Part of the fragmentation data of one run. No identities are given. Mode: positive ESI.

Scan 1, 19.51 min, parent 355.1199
(103.0506,0.267)
(105.0712,0.161)
(107.0515,0.093)
(129.1132,0.109)
(130.0770,0.287)
(131.0560,0.154)
(139.0499,0.111)
(144.0792,0.125)
(146.0632,0.127)
(148.0359,0.091)
(153.0871,0.086)
(197.1126,0.113)
(254.1280,0.133)
(257.1355,0.091)
(258.1105,0.097)
(275.1776,0.124)
(276.1184,0.100)
(277.1690,0.201)
(279.1103,0.118)
(283.0500,0.097)
(286.0885,0.115)
(287.0713,0.099)
(295.1282,0.222)
(297.1112,0.099)
(298.9911,0.093)
(307.1357,0.208)
(308.1360,0.116)
(311.0942,0.136)
(321.0946,0.134)
(322.0791,0.095)
(325.1359,0.102)
(328.2089,0.095)
(337.1151,1.000)
(338.1340,0.165)
(339.1704,0.125)
(353.1782,0.199)

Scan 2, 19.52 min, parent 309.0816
(180.0826,0.060)
(206.0885,0.053)
(263.0806,1.000)
(264.0813,0.227)
(281.0904,0.681)
(282.0930,0.125)
(291.0747,0.205)
(292.0800,0.042)

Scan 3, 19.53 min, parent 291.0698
(91.0477,0.323)
(92.0457,0.374)
(93.0607,0.202)
(95.0795,0.708)
(97.0508,0.167)
(98.0542,0.518)
(101.0556,0.751)
(103.0554,0.416)
(104.0427,0.160)
(105.0708,0.331)
(106.0582,0.420)
(107.0744,0.245)
(113.0555,0.179)
(115.0505,0.444)
(117.0566,0.327)
(119.0690,0.202)
(120.0421,1.000)
(121.0258,0.311)
(126.0452,0.187)
(128.0649,0.179)
(130.0548,0.144)
(133.0994,0.206)
(138.1306,0.253)
(144.0722,0.210)
(148.0576,0.152)
(149.0448,0.148)
(163.0857,0.175)
(165.0222,0.191)
(255.2021,0.218)
(259.0872,0.167)
(262.1108,0.148)
(263.0667,0.323)
(271.0849,0.179)
(274.1115,0.171)
(275.1190,0.257)
(289.1597,0.307)

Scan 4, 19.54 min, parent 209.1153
(86.0907,0.146)
(91.0498,0.495)
(92.9856,0.055)
(95.0822,0.143)
(96.0432,0.070)
(97.0306,0.242)
(103.0460,0.102)
(106.0368,0.135)
(107.0312,0.164)
(107.0803,0.234)
(108.0404,0.133)
(109.0403,0.159)
(110.0493,0.188)
(111.0383,0.104)
(112.0194,0.115)
(112.9275,0.070)
(114.0931,0.562)
(115.0566,1.000)
(116.0591,0.102)
(117.0514,0.096)
(119.0769,0.161)
(120.0374,0.128)
(126.0305,0.091)
(129.0672,0.195)
(130.0598,0.138)
(133.0726,0.198)
(135.1084,0.117)
(138.1309,0.297)
(140.0483,0.315)
(142.0761,0.099)
(152.9719,0.078)
(153.0543,0.164)
(154.0637,0.138)
(155.0767,0.073)
(169.0715,0.128)
(191.0578,0.089)

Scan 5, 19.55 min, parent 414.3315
(98.0921,0.063)
(102.1005,0.006)
(105.0701,0.011)
(107.0475,0.016)
(109.0685,0.010)
(120.0425,0.018)
(124.0444,0.009)
(126.1249,0.026)
(130.0663,0.013)
(146.0562,0.010)
(155.0963,0.007)
(173.0900,0.007)
(259.0835,0.009)
(268.1214,0.006)
(271.0758,0.008)
(282.1488,0.012)
(299.1251,0.021)
(303.1233,0.009)
(313.1335,0.025)
(314.1118,0.007)
(333.1292,0.006)
(334.1377,0.020)
(335.1660,0.009)
(337.1270,0.027)
(338.1332,0.008)
(339.1454,0.009)
(358.1324,0.007)
(382.3053,0.012)
(384.1978,0.007)
(384.3215,0.010)
(387.1639,0.024)
(388.1661,0.009)
(396.3271,0.006)
(412.1737,0.012)
(412.3134,0.029)
(414.3354,1.000)

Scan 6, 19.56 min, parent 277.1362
(91.0490,1.000)
(96.0360,0.253)
(98.0417,0.222)
(103.0443,0.626)
(103.1228,0.291)
(105.0751,0.652)
(106.0568,0.253)
(107.0817,0.329)
(110.0447,0.228)
(111.0459,0.500)
(120.0439,0.449)
(121.0209,0.234)
(126.0477,0.342)
(127.0596,0.260)
(128.0553,0.291)
(129.0486,0.215)
(130.0704,0.335)
(131.0739,0.222)
(132.0712,0.392)
(133.1081,0.228)
(135.0663,0.291)
(141.0868,0.278)
(146.0910,0.215)
(155.0534,0.266)
(158.1075,0.266)
(168.1092,0.240)
(173.1260,0.240)
(184.0737,0.335)
(198.1629,0.247)
(243.0995,0.260)
(259.0799,0.272)
(261.0811,0.563)
(263.2539,0.215)
(275.0451,0.278)
(275.1524,0.373)
(275.2315,0.614)

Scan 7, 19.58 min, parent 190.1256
(91.0548,0.547)
(95.0748,0.359)
(103.0583,0.692)
(104.0393,0.453)
(105.0577,0.556)
(105.8596,0.068)
(107.0659,0.632)
(109.0971,0.419)
(110.0312,0.333)
(110.0861,0.308)
(110.9261,0.051)
(111.0581,0.419)
(112.0625,0.385)
(114.0793,0.265)
(117.0633,0.333)
(128.0972,0.479)
(129.0551,0.564)
(130.0659,0.265)
(131.0908,0.410)
(132.0820,0.273)
(133.0524,0.342)
(134.0582,1.000)
(134.1192,0.308)
(143.0629,0.333)
(144.0659,0.367)
(145.1044,0.419)
(146.0880,0.453)
(163.1775,0.068)

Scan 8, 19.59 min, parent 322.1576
(90.0378,0.185)
(92.0424,0.141)
(96.0393,0.423)
(100.1094,0.192)
(105.0678,0.271)
(107.0810,0.295)
(108.0347,0.141)
(109.0561,0.251)
(110.0619,0.155)
(113.0879,0.141)
(118.0624,0.244)
(120.0410,1.000)
(121.0550,0.155)
(125.0762,0.316)
(129.0716,0.189)
(130.0638,0.244)
(131.0753,0.155)
(151.0377,0.189)
(157.0778,0.144)
(185.0726,0.151)
(239.1516,0.144)
(245.1181,0.155)
(253.1190,0.213)
(271.0760,0.155)
(275.1565,0.254)
(277.1448,0.247)
(286.0775,0.244)
(289.1190,0.433)
(290.1347,0.165)
(293.1811,0.144)
(303.0128,0.155)
(303.1346,0.182)
(304.1505,0.653)
(305.1188,0.196)
(306.1431,0.285)
(320.1597,0.426)

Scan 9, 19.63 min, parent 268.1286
(91.0480,0.152)
(94.0613,0.076)
(103.0512,1.000)
(104.0508,0.101)
(107.0594,0.055)
(121.0657,0.676)
(122.0773,0.181)
(123.0899,0.069)
(131.0475,0.744)
(132.0540,0.069)
(133.0691,0.060)
(134.0819,0.080)
(135.0902,0.078)
(147.0932,0.081)
(148.0876,0.042)
(251.1738,0.059)
(268.1315,0.045)

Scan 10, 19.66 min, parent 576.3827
(95.0795,0.020)
(98.0529,0.019)
(105.0633,0.026)
(107.0844,0.024)
(109.0953,0.020)
(121.0581,0.024)
(130.0576,0.029)
(157.1004,0.028)
(264.0974,0.020)
(290.1145,0.020)
(299.1194,0.026)
(307.0977,0.030)
(309.1067,0.026)
(310.1178,0.023)
(311.1143,0.019)
(312.0745,0.022)
(324.0791,0.020)
(335.1629,0.020)
(343.1004,0.019)
(347.1773,0.027)
(348.2028,0.025)
(349.1987,0.087)
(350.1039,0.026)
(350.1846,0.020)
(351.1794,0.035)
(352.1618,0.048)
(356.1292,0.019)
(367.1776,0.020)
(383.1295,0.019)
(433.2581,0.019)
(438.0782,0.026)
(459.2174,0.022)
(472.8912,0.020)
(558.3627,0.067)
(574.3019,0.043)
(576.3851,1.000)

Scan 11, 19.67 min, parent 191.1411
(75.9303,0.055)
(84.9642,0.055)
(91.0507,0.330)
(97.0539,0.406)
(103.0530,0.615)
(106.0600,0.439)
(107.0826,0.439)
(109.9198,0.066)
(110.0536,0.363)
(113.0684,0.604)
(114.0929,0.659)
(115.0493,0.846)
(117.0645,0.472)
(119.1047,0.220)
(120.9938,0.450)
(128.0437,0.154)
(130.1051,0.549)
(131.0535,1.000)
(132.0612,0.692)
(134.0774,0.450)
(135.0249,0.527)
(136.0718,0.461)
(145.9721,0.374)
(147.0827,0.561)
(163.0508,0.494)

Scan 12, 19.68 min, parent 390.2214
(99.0771,0.043)
(105.0664,0.144)
(120.0420,1.000)
(121.0487,0.080)
(136.0765,0.048)
(311.1216,0.045)
(354.2019,0.076)

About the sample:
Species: Streptomyces
Mass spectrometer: GCT
Sample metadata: setting: marine sponge-associated; material: bacterial culture isolated from marine sponge
Project: Streptomyces from around Sabang island
Accession: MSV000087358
